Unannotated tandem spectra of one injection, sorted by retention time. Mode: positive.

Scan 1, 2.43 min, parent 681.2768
- 152.071; 100%
- 285.122; 93%
- 429.166; 86%
- 267.117; 45%
- 430.177; 28%
- 224.110; 23%
- 286.131; 21%
- 284.130; 20%
- 411.159; 17%
- 266.121; 12%
- 301.157; 12%
- 335.143; 7%
- 499.780; 6%
- 440.007; 6%
- 170.043; 6%
- 164.015; 6%
- 365.155; 5%
- 196.025; 5%
- 89.079; 5%
- 217.221; 5%
- 52.923; 5%
- 62.964; 4%

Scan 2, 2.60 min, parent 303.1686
- 180.102; 100%
- 124.076; 28%
- 263.909; 19%
- 287.106; 17%
- 241.100; 15%
- 181.108; 14%
- 138.093; 7%
- 102.092; 7%
- 202.110; 5%
- 194.943; 5%
- 158.062; 5%
- 212.955; 4%
- 226.895; 4%
- 188.073; 4%
- 217.961; 4%
- 200.932; 3%
- 60.053; 3%
- 76.939; 3%

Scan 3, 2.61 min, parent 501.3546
- 102.091; 100%
- 501.355; 30%
- 118.088; 11%
- 123.118; 9%
- 103.096; 4%
- 356.893; 3%
- 384.223; 2%
- 248.963; 2%
- 84.081; 2%

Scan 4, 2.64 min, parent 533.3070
- 102.091; 100%
- 123.118; 12%
- 62.061; 6%
- 103.096; 6%
- 81.070; 3%
- 128.108; 3%
- 84.081; 2%

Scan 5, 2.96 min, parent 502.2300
- 291.158; 100%
- 273.152; 33%
- 163.077; 33%
- 385.055; 22%
- 292.167; 21%
- 137.061; 18%
- 367.040; 7%
- 374.407; 6%
- 125.836; 4%
- 53.933; 4%

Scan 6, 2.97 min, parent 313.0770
- 156.077; 100%
- 313.077; 91%
- 158.007; 46%
- 108.044; 45%
- 157.081; 40%
- 156.011; 39%
- 157.015; 34%
- 92.049; 25%
- 109.048; 18%
- 246.106; 16%
- 245.103; 15%
- 93.053; 9%
- 220.018; 9%
- 158.082; 7%
- 219.026; 6%
- 155.069; 6%
- 154.061; 6%
- 218.023; 5%
- 110.060; 4%
- 68.050; 4%
- 247.108; 4%
- 231.083; 3%

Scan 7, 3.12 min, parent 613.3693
- 102.091; 100%
- 312.180; 53%
- 81.071; 33%
- 216.126; 30%
- 123.118; 27%
- 118.087; 14%
- 115.040; 8%
- 565.336; 8%
- 213.114; 7%
- 535.927; 7%
- 186.888; 6%

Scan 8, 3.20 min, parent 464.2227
- 288.159; 100%
- 297.123; 57%
- 464.219; 54%
- 203.070; 50%
- 289.162; 22%
- 298.126; 13%
- 137.060; 11%
- 204.074; 8%
- 288.129; 4%
- 84.082; 2%

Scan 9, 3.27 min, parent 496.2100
- 303.133; 100%
- 285.122; 71%
- 243.112; 59%
- 301.123; 34%
- 255.116; 32%
- 166.088; 22%
- 304.140; 20%
- 184.075; 12%
- 286.131; 9%
- 194.083; 9%
- 226.089; 8%
- 244.119; 7%
- 302.125; 6%
- 124.076; 6%
- 152.072; 6%
- 309.003; 6%
- 138.945; 5%
- 90.089; 5%
- 228.090; 5%
- 279.979; 5%
- 68.975; 4%

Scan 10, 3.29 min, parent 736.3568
- 180.102; 100%
- 309.107; 34%
- 303.169; 34%
- 181.108; 13%
- 124.077; 12%
- 310.115; 5%
- 304.175; 4%
- 721.341; 4%
- 434.201; 4%
- 436.731; 3%
- 56.939; 3%
- 54.995; 2%
- 61.952; 2%

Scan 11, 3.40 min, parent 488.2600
- 177.091; 100%
- 137.060; 69%
- 277.184; 18%
- 81.071; 16%
- 178.097; 13%
- 115.040; 11%
- 123.118; 7%
- 138.065; 6%
- 179.072; 6%
- 229.088; 5%
- 356.176; 4%
- 314.178; 4%
- 83.050; 4%
- 337.837; 4%
- 98.061; 4%
- 112.077; 4%
- 299.106; 4%
- 259.171; 3%
- 52.903; 3%

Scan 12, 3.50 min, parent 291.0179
- 133.065; 100%
- 160.060; 93%
- 132.065; 60%
- 268.002; 42%
- 286.018; 21%
- 55.935; 20%
- 194.006; 14%
- 224.017; 13%
- 210.001; 13%
- 223.980; 11%
- 134.070; 10%
- 228.010; 9%
- 183.013; 9%
- 269.008; 8%
- 195.140; 5%
- 254.231; 5%
- 255.161; 5%
- 225.046; 4%
- 225.018; 4%
- 237.150; 4%
- 224.040; 4%
- 219.140; 3%

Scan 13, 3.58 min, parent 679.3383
- 192.102; 100%
- 301.159; 32%
- 204.105; 28%
- 317.190; 11%
- 166.088; 10%
- 124.076; 9%
- 193.108; 8%
- 343.167; 8%
- 367.169; 8%
- 389.174; 8%
- 220.098; 7%
- 264.090; 7%
- 218.082; 6%
- 327.173; 6%
- 291.068; 6%
- 301.126; 6%
- 113.955; 5%
- 554.257; 5%
- 141.914; 5%
- 90.980; 5%
- 84.081; 4%
- 59.044; 4%

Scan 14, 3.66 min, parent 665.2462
- 188.071; 100%
- 315.138; 95%
- 315.101; 76%
- 233.092; 46%
- 333.108; 24%
- 316.142; 18%
- 269.091; 18%
- 189.074; 15%
- 316.105; 14%
- 291.102; 12%
- 101.024; 12%
- 215.085; 11%
- 205.100; 10%
- 232.086; 10%
- 162.058; 8%
- 160.077; 8%
- 187.089; 7%
- 315.063; 5%
- 443.148; 5%
- 297.090; 4%
- 425.140; 4%
- 234.098; 3%

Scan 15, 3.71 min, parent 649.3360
- 219.134; 100%
- 156.102; 88%
- 84.081; 31%
- 264.272; 18%
- 173.131; 16%
- 299.142; 16%
- 220.139; 6%
- 157.107; 5%
- 271.206; 5%
- 507.078; 5%
- 292.962; 5%
- 323.720; 4%
- 59.916; 4%
- 62.036; 3%

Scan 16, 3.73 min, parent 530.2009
- 443.141; 100%
- 172.943; 43%
- 425.130; 42%
- 190.953; 32%
- 195.959; 30%
- 444.144; 27%
- 213.969; 26%
- 407.119; 13%
- 154.932; 11%
- 426.134; 10%
- 345.174; 9%
- 327.162; 8%
- 363.185; 8%
- 445.141; 7%
- 466.156; 5%
- 484.177; 3%
- 408.132; 3%
- 443.056; 3%
- 461.159; 3%
- 346.183; 3%
- 427.139; 2%
- 136.924; 2%

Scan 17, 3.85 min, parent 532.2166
- 172.943; 100%
- 445.157; 83%
- 195.959; 80%
- 213.969; 69%
- 190.953; 64%
- 89.060; 29%
- 486.192; 28%
- 427.152; 25%
- 154.934; 23%
- 446.162; 12%
- 133.087; 10%
- 257.228; 9%
- 87.063; 7%
- 101.085; 6%
- 80.091; 6%
- 71.884; 5%

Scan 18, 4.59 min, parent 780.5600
- 184.073; 100%
- 86.097; 19%
- 146.982; 11%
- 125.001; 6%
- 185.079; 3%

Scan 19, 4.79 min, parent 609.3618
- 255.210; 100%
- 256.214; 29%
- 273.222; 22%
- 147.119; 12%
- 449.255; 11%
- 159.119; 10%
- 184.076; 8%
- 145.103; 8%
- 173.135; 7%
- 161.134; 7%
- 397.316; 6%
- 113.061; 6%
- 255.186; 6%
- 85.065; 4%
- 415.325; 3%
- 194.120; 3%
- 149.134; 3%
- 81.070; 3%
- 450.267; 3%
- 147.107; 3%
- 121.103; 3%
- 274.227; 3%

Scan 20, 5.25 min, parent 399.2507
- 199.073; 100%
- 57.070; 88%
- 184.073; 58%
- 101.096; 47%
- 299.161; 36%
- 83.086; 35%
- 55.055; 34%
- 143.010; 18%
- 264.268; 18%
- 98.984; 16%
- 86.096; 12%
- 125.000; 11%
- 200.076; 8%
- 300.164; 7%
- 59.050; 6%
- 71.086; 5%
- 58.074; 5%
- 262.257; 5%
- 85.029; 4%
- 399.251; 4%
- 185.079; 4%
- 102.101; 3%

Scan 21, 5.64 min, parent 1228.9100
- 146.982; 100%
- 86.096; 38%
- 184.073; 37%
- 780.564; 8%
- 597.489; 7%
- 264.271; 7%
- 781.563; 3%
- 83.086; 3%
- 598.499; 3%
- 71.086; 3%
- 147.987; 3%
- 722.491; 3%
- 520.518; 3%
- 350.097; 2%
- 81.071; 2%
- 264.245; 2%
- 223.948; 2%
- 67.055; 2%
- 491.781; 2%
- 238.075; 2%
- 79.055; 2%

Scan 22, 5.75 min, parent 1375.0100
- 184.073; 100%
- 146.982; 25%
- 86.096; 18%
- 185.077; 4%
- 184.051; 3%
- 125.001; 2%

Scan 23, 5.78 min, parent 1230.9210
- 146.982; 100%
- 86.096; 62%
- 621.488; 18%
- 622.500; 11%
- 184.076; 10%
- 804.567; 10%
- 95.086; 4%
- 805.558; 4%
- 745.485; 4%
- 57.071; 3%
- 67.055; 3%
- 71.074; 3%
- 1010.900; 3%
- 313.279; 3%
- 847.832; 2%
- 119.086; 2%
- 85.102; 2%
- 1113.143; 2%
- 91.924; 2%
- 597.493; 2%
- 580.578; 2%
- 71.086; 2%

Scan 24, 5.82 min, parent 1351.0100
- 184.074; 100%
- 146.982; 25%
- 86.096; 20%
- 185.077; 4%
- 184.051; 3%
- 125.001; 3%

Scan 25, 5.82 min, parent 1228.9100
- 146.982; 100%
- 86.097; 56%
- 184.075; 15%
- 621.493; 12%
- 1034.076; 8%
- 688.193; 8%
- 854.192; 7%
- 834.654; 7%
- 91.930; 7%
- 536.749; 6%
- 71.074; 6%
- 110.892; 6%
- 273.007; 6%

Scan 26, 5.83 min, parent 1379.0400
- 184.073; 100%
- 146.982; 28%
- 86.096; 22%
- 185.077; 9%
- 621.484; 5%
- 125.000; 3%
- 804.548; 2%

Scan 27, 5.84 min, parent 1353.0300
- 184.073; 100%
- 146.982; 32%
- 86.096; 22%
- 185.078; 5%
- 184.050; 3%
- 125.002; 3%
- 621.494; 2%
- 60.081; 2%

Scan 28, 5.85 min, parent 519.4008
- 239.161; 100%
- 240.165; 16%
- 303.228; 15%
- 104.107; 12%
- 184.073; 11%
- 519.402; 11%
- 95.086; 3%
- 86.097; 3%
- 304.237; 3%
- 502.508; 3%
- 69.071; 3%
- 81.071; 3%
- 237.150; 3%
- 83.086; 2%
- 280.268; 2%
- 97.102; 2%
- 503.421; 2%
- 391.364; 2%

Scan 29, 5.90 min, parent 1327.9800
- 146.982; 100%
- 86.096; 65%
- 184.073; 60%
- 621.498; 13%
- 804.563; 5%
- 57.071; 4%
- 806.579; 4%
- 95.086; 4%
- 67.055; 3%
- 109.102; 3%
- 242.876; 3%
- 71.086; 3%
- 73.106; 2%
- 69.071; 2%

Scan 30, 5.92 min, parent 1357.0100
- 184.073; 100%
- 146.982; 27%
- 86.096; 21%
- 185.077; 7%
- 621.492; 3%

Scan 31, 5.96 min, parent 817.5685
- 184.073; 100%
- 86.096; 28%
- 146.982; 27%
- 185.077; 9%
- 125.000; 6%
- 69.070; 5%
- 83.086; 4%
- 97.101; 4%
- 57.071; 4%
- 95.087; 3%
- 55.055; 3%
- 71.086; 3%
- 184.050; 3%
- 60.082; 3%
- 87.101; 2%
- 67.055; 2%
- 81.071; 2%

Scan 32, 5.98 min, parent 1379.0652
- 184.073; 100%
- 146.982; 12%
- 86.096; 12%
- 185.077; 4%
- 125.000; 3%

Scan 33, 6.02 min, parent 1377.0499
- 184.073; 100%
- 146.982; 55%
- 86.096; 31%
- 597.484; 7%
- 780.547; 5%
- 95.086; 5%
- 81.071; 4%
- 598.500; 3%
- 125.002; 3%
- 67.055; 2%

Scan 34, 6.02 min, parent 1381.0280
- 184.073; 100%
- 146.982; 46%
- 86.096; 32%
- 621.483; 12%
- 185.077; 9%
- 804.568; 4%
- 313.278; 4%
- 125.001; 3%
- 622.500; 3%
- 95.086; 3%

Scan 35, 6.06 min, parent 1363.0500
- 146.982; 100%
- 184.074; 87%
- 86.096; 65%
- 621.497; 12%
- 622.502; 9%
- 185.079; 5%
- 95.086; 5%
- 805.559; 5%
- 745.497; 5%
- 71.086; 4%
- 804.563; 4%
- 313.279; 4%
- 81.070; 3%
- 583.483; 3%
- 85.102; 3%
- 93.070; 3%
- 362.750; 3%
- 310.180; 3%
- 448.798; 3%
- 221.842; 3%
- 489.533; 2%
- 167.216; 2%

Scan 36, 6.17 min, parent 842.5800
- 184.073; 100%
- 86.096; 36%
- 146.982; 34%
- 264.268; 16%
- 659.514; 4%
- 185.079; 3%
- 95.086; 3%
- 69.071; 3%
- 71.073; 3%
- 252.270; 3%
- 60.081; 3%
- 125.000; 3%
- 81.071; 2%
- 268.837; 2%
- 282.281; 2%
- 287.750; 2%
- 824.008; 2%
- 57.070; 2%
- 582.952; 2%
- 83.086; 2%
- 67.055; 2%

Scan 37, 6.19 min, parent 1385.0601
- 146.982; 100%
- 86.096; 45%
- 184.073; 25%
- 621.493; 19%
- 71.074; 6%
- 804.574; 5%
- 897.281; 4%
- 57.071; 4%
- 505.273; 4%
- 80.970; 4%
- 67.055; 4%
- 71.012; 4%
- 573.872; 4%
- 158.978; 3%
- 85.102; 3%

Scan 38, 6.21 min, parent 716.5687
- 264.268; 100%
- 184.073; 82%
- 252.268; 19%
- 265.271; 17%
- 518.493; 14%
- 536.514; 6%
- 519.505; 6%
- 86.097; 5%
- 264.241; 5%
- 282.283; 5%
- 185.080; 3%
- 95.086; 3%
- 537.516; 3%
- 272.262; 2%

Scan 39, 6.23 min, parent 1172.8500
- 184.073; 100%
- 146.982; 25%
- 86.096; 22%
- 125.001; 5%
- 185.079; 3%
- 1118.644; 2%

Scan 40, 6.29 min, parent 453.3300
- 187.037; 100%
- 453.334; 19%
- 188.040; 12%

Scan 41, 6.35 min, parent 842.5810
- 184.073; 100%
- 86.096; 49%
- 146.982; 45%
- 185.079; 5%
- 659.523; 4%
- 81.070; 4%
- 69.070; 4%
- 806.687; 3%
- 433.173; 3%
- 373.151; 3%
- 199.155; 3%
- 778.609; 3%
- 80.076; 3%

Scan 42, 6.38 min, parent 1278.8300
- 146.982; 100%
- 184.074; 65%
- 86.096; 64%
- 621.499; 11%
- 1209.032; 8%
- 1153.086; 8%
- 279.051; 7%
- 100.052; 6%
- 240.823; 6%
- 213.070; 6%
- 300.249; 6%

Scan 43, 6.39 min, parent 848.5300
- 184.074; 100%
- 146.982; 80%
- 86.096; 51%
- 597.493; 7%
- 323.180; 6%
- 199.137; 5%
- 376.110; 5%
- 162.957; 4%
- 91.058; 4%
- 176.199; 4%
- 351.268; 4%
- 626.012; 4%
- 678.094; 4%
- 187.180; 4%

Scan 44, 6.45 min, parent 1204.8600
- 184.073; 100%
- 146.982; 92%
- 86.096; 71%
- 685.434; 6%
- 153.111; 6%
- 366.829; 6%
- 91.058; 6%

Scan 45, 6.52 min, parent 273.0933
- 273.094; 100%
- 130.141; 2%
- 203.125; 2%
- 217.161; 2%
- 83.956; 2%
- 95.112; 2%

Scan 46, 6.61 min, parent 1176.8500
- 184.073; 100%
- 146.982; 81%
- 86.096; 48%
- 185.079; 5%
- 95.086; 5%
- 1121.644; 4%
- 869.515; 4%
- 383.183; 4%
- 125.001; 4%
- 796.402; 4%
- 81.071; 4%
- 198.091; 3%
- 286.895; 3%
- 67.055; 3%
- 166.024; 3%
- 79.055; 3%
- 55.055; 3%
- 85.102; 3%
- 57.070; 3%
- 89.101; 3%

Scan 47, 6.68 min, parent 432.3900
- 165.091; 100%
- 166.094; 72%
- 164.083; 39%
- 432.387; 36%
- 167.096; 16%
- 206.128; 9%
- 167.073; 7%
- 205.125; 6%
- 71.086; 4%
- 163.113; 3%
- 136.090; 2%
- 178.097; 2%
- 57.070; 2%

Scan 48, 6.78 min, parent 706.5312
- 184.073; 100%
- 185.077; 11%
- 86.096; 11%
- 125.000; 4%
- 186.078; 4%
- 184.051; 3%

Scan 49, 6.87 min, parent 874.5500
- 146.982; 100%
- 86.096; 53%
- 184.073; 46%
- 623.513; 14%
- 806.565; 7%
- 81.071; 5%
- 67.055; 5%
- 622.499; 4%
- 624.519; 4%
- 69.070; 4%
- 95.086; 3%
- 71.074; 3%
- 807.586; 3%
- 83.086; 3%
- 57.071; 3%
- 185.079; 3%
- 776.801; 2%
- 54.975; 2%
- 397.895; 2%
- 75.992; 2%
- 250.988; 2%
- 60.089; 2%

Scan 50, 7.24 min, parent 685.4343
- 685.434; 100%
- 449.985; 1%
- 320.347; 1%
- 177.998; 1%
- 242.999; 1%
- 53.948; 1%
- 86.098; 1%

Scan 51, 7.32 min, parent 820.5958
- 184.073; 100%
- 86.096; 27%
- 146.982; 21%
- 185.080; 7%
- 125.001; 4%
- 184.050; 3%
- 162.957; 2%

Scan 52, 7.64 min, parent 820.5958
- 184.073; 100%
- 146.982; 27%
- 86.096; 27%
- 185.077; 6%
- 125.000; 5%
- 60.081; 3%
- 71.074; 2%
- 95.086; 2%
- 81.071; 2%

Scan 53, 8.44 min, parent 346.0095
- 112.100; 100%
- 302.023; 31%
- 130.967; 11%
- 217.030; 9%
- 324.868; 9%
- 186.046; 8%
- 322.867; 8%
- 252.876; 8%
- 284.832; 7%
- 70.066; 7%
- 243.010; 7%
- 130.114; 6%

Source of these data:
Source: Homo sapiens
Acquired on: Q Exactive
Preparation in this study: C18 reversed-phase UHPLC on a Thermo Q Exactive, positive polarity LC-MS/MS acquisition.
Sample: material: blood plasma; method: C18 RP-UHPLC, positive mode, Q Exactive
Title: ONR HumanStudy
Repository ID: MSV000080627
